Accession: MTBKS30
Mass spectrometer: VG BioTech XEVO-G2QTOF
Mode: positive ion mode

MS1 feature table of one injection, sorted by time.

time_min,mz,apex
12.74,349.184,2.8e2
12.74,351.197,2.3e2
12.75,525.214,1.9e2
12.75,385.202,1.1e2
12.76,189.961,1.7e2
12.76,279.099,1.3e2
12.76,321.135,1.2e2
12.79,190.981,2.5e2
12.81,289.977,2.7e2
12.81,117.959,2.3e2
12.81,81.519,2.3e2
12.81,132.035,2.0e2
12.81,169.085,2.0e2
12.81,183.980,1.7e2
12.81,252.461,1.2e2
12.83,137.964,3.2e2
12.86,110.522,3.6e2
12.86,158.987,2.6e2
12.86,242.985,1.9e2
12.86,111.984,1.5e2
12.86,330.892,1.5e2
12.86,200.975,1.4e2
12.86,149.927,1.2e2
12.87,130.962,2.0e2
12.87,181.977,1.9e2
12.87,108.961,1.8e2
12.87,191.477,1.2e2
12.88,110.519,3.2e2
12.88,200.970,2.0e2
12.88,193.005,1.2e2
12.89,186.958,2.1e2
12.89,143.037,1.5e2
12.89,171.148,1.2e2
12.90,124.956,2.0e2
12.90,236.954,1.3e2
12.90,196.989,1.1e2
12.90,160.982,3.3e2
12.90,258.908,2.0e2
12.90,125.964,1.9e2
12.91,356.834,1.7e2
12.91,286.909,1.2e2
12.91,249.917,2.8e2
12.91,283.909,1.6e2
12.91,156.963,1.5e2
12.92,178.987,3.3e2
12.92,243.880,2.1e2
12.92,190.956,1.9e2
12.92,199.984,1.8e2
12.92,161.980,1.5e2
12.92,161.486,1.3e2
12.92,284.918,3.1e2
12.92,258.891,2.6e2
12.92,313.815,2.3e2
12.92,353.836,1.2e2
12.92,354.839,2.2e2
12.92,355.838,1.2e2
12.93,253.908,2.0e2
12.93,108.024,1.8e2
12.93,239.889,1.8e2
12.93,137.992,1.1e2
12.93,280.917,2.1e2
12.93,178.995,1.9e2
12.93,109.523,1.6e2
12.94,144.982,2.8e2
12.94,255.916,2.1e2
12.94,142.124,1.4e2
12.95,274.858,2.0e2
12.95,102.035,1.5e2
12.95,213.889,1.6e2
12.95,91.507,1.3e2
12.95,127.973,1.1e2
12.95,149.929,1.1e2
12.96,111.984,2.7e2
12.96,127.967,1.4e2
12.97,158.004,2.2e2
12.97,152.998,1.2e2
12.98,130.007,1.8e2
12.98,303.884,1.4e2
12.98,90.006,1.4e2
12.98,141.983,1.4e2
12.98,179.997,1.2e2
12.98,153.010,1.1e2
12.99,113.015,1.7e2
12.99,147.972,1.6e2
13.02,154.969,3.3e2
13.02,180.992,2.4e2
13.02,128.972,1.3e2
13.02,172.991,1.1e2
13.03,109.023,3.2e2
13.03,156.971,3.0e2
13.03,172.956,2.1e2
13.03,193.929,2.0e2
13.03,187.962,1.2e2
13.03,125.987,1.2e2
13.04,112.519,1.2e2
13.04,174.954,1.1e2
13.06,167.996,2.1e2
13.06,142.963,1.8e2
13.06,102.031,1.4e2
13.07,184.965,1.2e2
